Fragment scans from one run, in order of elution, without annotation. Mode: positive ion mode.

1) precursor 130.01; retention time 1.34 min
84.081 (100), 78.997 (19), 60.987 (6), 68.997 (4), 102.013 (4), 85.084 (3), 97.008 (3), 130.008 (2), 83.060 (2)

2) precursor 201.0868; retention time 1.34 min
201.086 (100), 155.081 (90), 109.076 (12), 183.076 (6), 86.060 (5), 69.033 (3), 130.008 (2), 184.096 (2)

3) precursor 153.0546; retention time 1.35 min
78.997 (100), 106.992 (59), 97.008 (18), 60.987 (17), 125.060 (12), 73.065 (7), 153.055 (7), 69.033 (6), 93.033 (5), 125.002 (4), 89.059 (4), 93.012 (4), 65.038 (4), 71.049 (4), 135.117 (2), 111.044 (2)

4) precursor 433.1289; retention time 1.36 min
239.050 (100), 413.123 (49), 203.029 (38), 221.039 (32), 81.033 (21), 237.055 (18), 257.061 (16), 97.028 (13), 279.065 (13), 239.089 (11), 201.035 (9), 188.006 (7), 189.013 (6), 109.029 (6), 175.035 (5), 69.033 (5), 115.038 (5), 85.029 (4), 293.079 (4), 240.055 (4), 98.984 (4), 373.674 (4)

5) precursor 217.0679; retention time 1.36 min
217.068 (100), 198.981 (44), 155.070 (23), 173.080 (18), 111.044 (13), 83.049 (5), 101.059 (3)

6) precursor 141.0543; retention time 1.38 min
81.033 (100), 141.054 (54), 95.049 (27), 113.060 (17), 53.039 (15), 98.036 (10), 85.065 (9), 109.028 (9), 71.049 (8), 97.028 (6), 82.037 (5)

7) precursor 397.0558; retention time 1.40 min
203.052 (100), 199.018 (87), 217.069 (52), 187.018 (41), 81.033 (24), 163.018 (23), 224.998 (22), 185.056 (20), 241.029 (16), 277.014 (15), 235.002 (14), 293.082 (8), 217.029 (8), 259.002 (7), 227.013 (7), 243.008 (7), 216.993 (7), 188.996 (6), 289.014 (6), 145.008 (6), 97.028 (5), 271.002 (5)

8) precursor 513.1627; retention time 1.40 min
222.045 (100), 223.046 (32), 81.033 (20), 109.028 (12), 213.039 (10), 267.015 (7), 308.018 (5), 221.049 (5), 100.052 (4), 141.054 (4)

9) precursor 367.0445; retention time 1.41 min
187.018 (100), 199.018 (55), 217.068 (35), 259.003 (26), 277.012 (23), 173.042 (19), 224.997 (16), 212.997 (15), 163.017 (15), 231.008 (14), 161.038 (11), 215.014 (11), 229.029 (10), 217.029 (10), 207.008 (10), 243.008 (8), 145.007 (8), 216.992 (8), 138.055 (5), 249.019 (5), 271.002 (4), 227.013 (4)

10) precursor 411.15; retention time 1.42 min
217.068 (100), 307.059 (15), 237.054 (12), 169.007 (9), 187.018 (5), 201.033 (4), 218.071 (4), 245.060 (3), 393.060 (2), 161.039 (2)

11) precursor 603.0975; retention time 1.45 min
214.059 (100), 229.028 (45), 216.992 (39), 81.033 (38), 235.002 (37), 301.013 (29), 213.033 (27), 109.028 (25), 257.022 (20), 237.054 (20), 231.044 (20), 189.033 (18), 319.023 (17), 307.059 (16), 372.995 (15), 163.018 (14), 411.074 (14), 207.007 (13), 303.092 (12), 203.049 (12), 391.006 (12), 273.016 (11)

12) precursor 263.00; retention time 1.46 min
198.982 (100), 216.992 (46), 173.002 (15), 191.012 (8), 244.987 (6), 235.003 (4), 200.998 (3), 199.985 (3), 222.046 (2)

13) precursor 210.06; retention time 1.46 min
129.018 (100), 139.002 (52), 111.007 (30), 157.013 (25), 147.029 (17), 175.024 (9), 101.023 (4), 97.028 (4), 149.059 (4), 130.022 (3), 81.033 (3), 68.997 (3), 157.049 (3), 140.005 (2), 69.033 (2)

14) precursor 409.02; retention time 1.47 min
214.059 (100), 215.016 (96), 229.028 (41), 217.068 (26), 216.992 (24), 213.033 (22), 235.003 (17), 301.013 (16), 189.033 (15), 231.044 (14), 257.023 (14), 203.049 (13), 207.008 (9), 163.018 (9), 255.008 (8), 119.028 (8), 303.092 (8), 273.018 (7), 185.039 (6), 372.998 (5), 319.024 (5), 286.998 (5)

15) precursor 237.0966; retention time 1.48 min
81.033 (100), 109.028 (37), 113.059 (12), 141.054 (8), 99.044 (8), 127.039 (6), 85.028 (4), 69.033 (4), 53.039 (3), 201.034 (3), 71.049 (2), 110.031 (2), 82.037 (2), 89.059 (2), 173.039 (2), 169.009 (2)

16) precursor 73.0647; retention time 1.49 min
57.034 (100), 73.065 (60), 55.054 (25), 56.050 (13), 67.045 (6), 59.319 (5), 70.930 (5)

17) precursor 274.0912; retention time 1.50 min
130.050 (100), 97.028 (73), 238.071 (63), 192.065 (21), 81.033 (18), 114.055 (17), 109.028 (16), 226.071 (13), 164.070 (13), 84.044 (8), 69.034 (8), 256.082 (7), 154.050 (6), 142.050 (6), 209.003 (5), 99.044 (5), 79.021 (4), 85.028 (3), 64.996 (3)

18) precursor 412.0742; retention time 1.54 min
217.068 (100), 237.054 (31), 307.059 (23), 169.007 (20), 201.033 (14), 187.018 (14), 218.071 (12), 219.044 (7), 245.060 (5), 205.029 (4), 308.064 (4), 161.039 (4), 238.059 (4), 271.039 (3), 239.014 (3), 170.011 (3), 81.033 (3)

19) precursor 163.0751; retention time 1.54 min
105.033 (100), 163.075 (84), 121.065 (56), 85.028 (35), 89.060 (35), 145.064 (26), 81.033 (25), 69.033 (22), 57.070 (13), 116.070 (12), 73.028 (11), 145.008 (11), 118.050 (11), 55.054 (9), 109.028 (7), 71.049 (7), 84.960 (7), 75.044 (6), 83.049 (6), 61.029 (6), 127.039 (6), 97.028 (5)

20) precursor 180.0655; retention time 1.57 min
180.065 (100), 171.033 (11), 173.224 (7), 147.044 (6), 145.948 (6), 168.883 (5), 173.209 (5), 154.901 (5), 168.870 (4), 140.035 (4), 160.161 (4), 97.128 (3), 107.136 (3), 103.974 (3)

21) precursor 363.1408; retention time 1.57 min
86.035 (100), 332.262 (58), 357.085 (56), 278.114 (53), 320.788 (47), 260.103 (47), 304.093 (46), 260.980 (42), 282.719 (41), 338.228 (39), 307.292 (39), 335.214 (38), 211.896 (38), 256.929 (38), 265.127 (35), 304.697 (34), 318.004 (32), 338.189 (27), 238.045 (26), 360.375 (26), 273.699 (26), 309.904 (26)

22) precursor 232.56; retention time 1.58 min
218.007 (100), 211.881 (86), 221.163 (79), 206.026 (70), 180.055 (69)

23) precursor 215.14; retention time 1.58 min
101.023 (100), 197.092 (83), 169.097 (71), 83.012 (60), 203.187 (56), 206.028 (54), 180.062 (54)

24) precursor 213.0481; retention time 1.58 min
81.033 (100), 109.028 (51), 110.140 (21), 107.933 (21), 141.055 (16), 195.076 (16), 206.020 (8), 194.997 (7), 78.950 (7), 83.942 (7), 76.945 (7), 82.037 (7), 208.923 (6), 189.814 (6), 203.179 (6), 184.835 (6), 113.059 (5), 106.851 (5), 180.049 (5), 171.018 (5), 173.211 (5), 75.016 (5)

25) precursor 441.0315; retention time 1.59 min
267.016 (100), 249.005 (35), 169.965 (20), 186.953 (18), 248.954 (11), 197.961 (11), 160.975 (9), 158.959 (8), 143.951 (8), 197.998 (7), 337.018 (6), 280.995 (6), 281.029 (6), 204.965 (6), 145.965 (6), 72.937 (6), 192.191 (6), 201.956 (5), 176.969 (5), 90.948 (5), 57.936 (4)

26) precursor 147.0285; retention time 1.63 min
129.018 (100), 68.997 (86), 111.007 (62), 87.008 (31), 83.013 (25), 130.008 (10), 101.023 (10), 61.028 (8), 130.021 (5), 78.997 (5), 74.060 (5), 72.081 (3), 55.018 (3), 112.011 (3), 102.013 (3), 70.000 (2), 130.050 (2), 100.076 (2)

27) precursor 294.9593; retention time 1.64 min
157.049 (100), 115.039 (23), 129.018 (20), 158.052 (9), 277.114 (5), 257.258 (5), 72.080 (4), 146.958 (4)

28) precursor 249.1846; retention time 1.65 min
161.096 (100), 159.134 (27), 163.094 (25), 157.202 (18), 118.078 (17), 165.139 (17), 159.120 (11), 163.108 (10), 218.060 (8), 214.967 (7), 160.125 (6), 231.119 (6), 180.094 (6), 227.748 (6), 116.844 (6), 208.977 (6), 249.187 (6), 142.937 (5), 150.068 (5), 184.879 (5), 138.088 (5), 206.076 (5)

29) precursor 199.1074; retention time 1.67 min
69.070 (100), 153.102 (99), 199.107 (73), 125.071 (49), 181.097 (46), 70.065 (46), 111.116 (41), 139.002 (40), 140.046 (39), 74.096 (35), 158.003 (24), 106.992 (20), 111.008 (18), 181.049 (17), 139.039 (8), 95.049 (7), 107.085 (7), 95.085 (6), 128.950 (6), 86.060 (6), 93.070 (6), 68.997 (6)

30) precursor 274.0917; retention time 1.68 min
130.050 (100), 97.028 (66), 238.070 (60), 192.065 (25), 84.044 (23), 109.028 (12), 114.055 (12), 226.071 (11), 256.081 (11), 142.050 (10), 164.070 (9), 154.049 (8), 210.076 (4), 239.074 (4), 127.039 (3), 81.033 (3)

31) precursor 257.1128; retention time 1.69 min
197.092 (100), 239.102 (69), 169.097 (47), 97.028 (15), 215.016 (8), 240.106 (7), 198.095 (6), 140.070 (5), 197.129 (3), 185.092 (3), 257.115 (2)

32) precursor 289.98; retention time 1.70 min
127.039 (100), 157.974 (18), 115.964 (17), 132.979 (9), 139.002 (8), 124.991 (7), 129.018 (7), 176.969 (6), 128.043 (6), 111.007 (5), 197.984 (5), 85.028 (5), 204.964 (4), 147.044 (4), 113.963 (4), 192.877 (4), 115.013 (4), 145.981 (4), 63.886 (4), 102.029 (3)

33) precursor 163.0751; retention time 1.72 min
105.033 (100), 163.075 (93), 121.065 (35), 89.059 (35), 145.064 (31), 57.070 (25), 85.028 (13), 55.054 (12), 131.049 (8), 107.049 (7), 84.959 (7), 81.033 (5), 121.101 (5)

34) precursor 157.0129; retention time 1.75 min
139.002 (100), 68.997 (72), 111.008 (71), 106.992 (8), 140.006 (7), 78.997 (6), 112.011 (3), 115.964 (3), 157.013 (3), 125.023 (2)

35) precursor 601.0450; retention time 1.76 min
229.028 (100), 235.003 (78), 216.992 (69), 301.012 (67), 257.023 (55), 213.034 (48), 231.044 (40), 189.034 (37), 319.024 (30), 391.008 (30), 372.999 (24), 203.050 (23), 185.038 (22), 207.008 (15), 215.014 (15), 163.018 (13), 329.009 (13), 273.017 (13), 305.007 (12), 345.003 (11), 188.997 (8), 119.028 (8)

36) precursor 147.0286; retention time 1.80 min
129.018 (100), 68.997 (99), 111.007 (57), 87.008 (33), 130.008 (8), 61.029 (8), 130.021 (6), 78.997 (4), 86.060 (3), 100.075 (3), 70.000 (3), 102.013 (3)

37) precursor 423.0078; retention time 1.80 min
127.039 (100), 124.991 (87), 128.042 (62), 186.991 (60), 98.975 (38), 230.981 (24), 168.980 (24), 143.002 (22), 205.002 (12), 248.991 (7), 126.971 (7), 68.051 (5)

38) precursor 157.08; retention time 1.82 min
139.002 (100), 111.008 (75), 68.997 (68), 106.992 (12), 78.997 (11), 157.084 (8), 140.006 (8), 115.964 (4), 112.011 (4), 69.070 (3), 97.064 (3)

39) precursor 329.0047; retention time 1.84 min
98.984 (100), 113.964 (14), 75.026 (12), 91.054 (11), 149.023 (11), 181.990 (10), 132.958 (9), 197.984 (7), 92.955 (5)

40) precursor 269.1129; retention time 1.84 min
211.107 (100), 269.113 (16), 197.092 (13), 142.086 (6), 212.111 (6), 183.112 (5), 82.065 (3), 114.055 (3)

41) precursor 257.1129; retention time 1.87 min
197.092 (100), 239.102 (70), 169.097 (57), 215.016 (10)

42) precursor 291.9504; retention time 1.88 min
157.083 (100), 227.935 (87), 72.937 (72), 145.966 (67), 132.958 (60), 183.122 (54), 89.940 (53)

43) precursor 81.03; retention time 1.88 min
81.033 (100), 79.054 (35), 53.039 (26)

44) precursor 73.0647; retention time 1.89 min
73.065 (100), 57.034 (70), 55.055 (36), 56.050 (16), 64.417 (9), 51.268 (8), 58.821 (8)

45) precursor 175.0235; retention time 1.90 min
139.002 (100), 111.008 (60), 68.997 (55), 129.018 (47), 133.929 (24), 106.992 (19), 83.013 (18), 101.023 (13), 78.997 (11), 158.003 (10), 157.014 (6), 74.931 (3), 115.002 (3), 140.006 (3), 85.028 (2), 87.007 (2)

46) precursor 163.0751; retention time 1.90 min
163.075 (100), 105.033 (95), 121.064 (60), 89.059 (37), 145.064 (25), 84.959 (17), 131.049 (11), 57.070 (11), 55.054 (7), 108.859 (5), 139.986 (5), 110.060 (4), 69.033 (4), 106.035 (4), 58.062 (4)

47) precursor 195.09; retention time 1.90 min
81.033 (100), 109.028 (37), 89.060 (10), 141.054 (9), 163.075 (7), 113.059 (5), 69.033 (4), 177.091 (4), 99.044 (3), 133.086 (3), 71.049 (3), 127.039 (3), 85.028 (3), 87.044 (3), 82.037 (3), 177.163 (3), 140.006 (3)

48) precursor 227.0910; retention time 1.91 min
167.070 (100), 177.054 (35), 149.060 (19), 209.080 (9), 121.065 (9), 137.059 (8), 131.049 (7), 159.044 (7), 181.050 (6), 140.046 (6), 168.073 (5), 155.070 (4), 103.054 (4), 173.048 (2)

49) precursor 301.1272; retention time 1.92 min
167.070 (100), 177.054 (53), 149.060 (25), 218.914 (12), 209.080 (10), 209.038 (9), 165.053 (6), 138.906 (5), 231.031 (5), 159.043 (5), 126.863 (5), 90.989 (5), 81.948 (4)

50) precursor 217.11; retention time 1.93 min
155.070 (100), 173.081 (99), 217.106 (98), 111.044 (51), 83.049 (19), 135.926 (14), 172.061 (13), 199.096 (10), 101.060 (9), 198.981 (8), 174.084 (7), 69.070 (6), 126.055 (3), 129.054 (3), 129.070 (3), 55.054 (3), 133.929 (3), 111.116 (3), 83.013 (2), 156.073 (2), 128.951 (2)

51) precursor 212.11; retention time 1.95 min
81.033 (100), 109.028 (73), 141.054 (16), 159.065 (15), 149.060 (12), 130.022 (11), 113.059 (10), 195.086 (9), 127.039 (8), 129.018 (8), 140.005 (7), 105.033 (4), 177.075 (4), 111.008 (3), 155.005 (3), 82.036 (3), 110.032 (2), 139.002 (2), 195.123 (2)

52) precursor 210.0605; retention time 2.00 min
129.018 (100), 139.002 (61), 111.008 (44), 157.013 (22), 147.029 (12), 149.059 (7), 68.997 (6), 175.024 (5), 130.022 (5), 140.006 (3), 101.023 (3), 177.055 (3), 105.034 (3)

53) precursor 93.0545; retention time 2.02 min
75.026 (100), 91.054 (35), 83.903 (26), 83.094 (23), 90.968 (23)

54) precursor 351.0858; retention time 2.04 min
177.070 (100), 247.075 (100), 217.101 (47), 119.028 (38), 157.083 (38), 137.039 (29), 153.018 (26), 175.054 (13), 203.049 (10), 225.076 (9), 195.081 (9), 189.034 (8), 69.988 (6), 58.036 (6)

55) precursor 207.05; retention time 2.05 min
139.002 (100), 143.034 (73), 73.065 (60), 101.023 (40), 115.039 (36), 111.007 (36), 171.029 (25), 83.013 (23), 129.018 (19), 157.013 (18), 84.960 (17), 153.018 (15), 150.027 (6), 125.986 (6), 59.049 (6), 144.037 (5), 68.997 (5), 189.164 (4), 186.093 (4), 50.946 (3), 56.949 (2)

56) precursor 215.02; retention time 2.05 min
215.017 (100), 211.980 (21), 180.071 (18), 184.862 (18)

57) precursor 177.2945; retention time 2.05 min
149.023 (100), 81.033 (16), 150.813 (15), 150.026 (10), 138.964 (7), 122.992 (7), 135.927 (6), 162.204 (4), 129.886 (4), 143.859 (4), 113.043 (4), 127.061 (3), 174.938 (3), 135.838 (3), 129.895 (3), 119.115 (3), 111.885 (3), 128.950 (2)

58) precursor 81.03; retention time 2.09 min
81.033 (100), 79.054 (43), 53.039 (24)

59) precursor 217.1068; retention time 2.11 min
155.070 (100), 173.080 (81), 217.106 (69), 111.044 (52), 83.049 (23), 101.060 (13), 135.926 (11), 69.070 (8), 156.073 (6), 199.096 (6), 129.069 (6), 133.929 (5), 129.054 (5), 55.054 (5), 89.059 (3), 198.982 (3), 139.039 (3), 111.117 (3), 174.084 (2), 172.060 (2), 127.075 (2)

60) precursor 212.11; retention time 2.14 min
81.033 (100), 109.028 (78), 141.055 (17), 159.065 (14), 113.059 (14), 149.060 (12), 195.086 (12), 177.076 (8), 130.021 (7), 127.039 (4), 105.033 (4), 82.037 (3), 69.033 (3), 165.054 (3), 95.085 (2), 153.054 (2), 81.070 (2), 188.997 (2), 111.008 (2), 99.043 (2)

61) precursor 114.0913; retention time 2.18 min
114.091 (100), 98.060 (16), 69.070 (8), 79.054 (7), 72.081 (5), 96.081 (5), 97.065 (4), 55.055 (2), 73.065 (2), 67.054 (2), 72.937 (1), 68.049 (1), 70.065 (1), 69.033 (1)

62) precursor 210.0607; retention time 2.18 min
129.018 (100), 139.002 (65), 111.008 (43), 157.013 (25), 147.029 (15), 149.060 (9), 68.997 (7), 175.024 (5), 177.055 (4), 101.023 (4), 105.033 (4), 130.021 (4)

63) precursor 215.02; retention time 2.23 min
169.133 (100), 133.930 (92), 131.929 (54), 197.128 (54), 141.102 (53), 197.092 (35), 86.096 (18), 127.111 (13), 137.059 (12), 154.967 (12), 155.034 (12), 127.087 (10), 111.044 (9), 137.023 (7), 72.891 (7), 82.105 (7)

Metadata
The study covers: Bacteria, Fungi
MS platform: Q Exactive Plus
Material: wood shavings extract
Method: reverse phase LC-MS/MS, Q Exactive Plus
Extract: 50% methanol soak
Project: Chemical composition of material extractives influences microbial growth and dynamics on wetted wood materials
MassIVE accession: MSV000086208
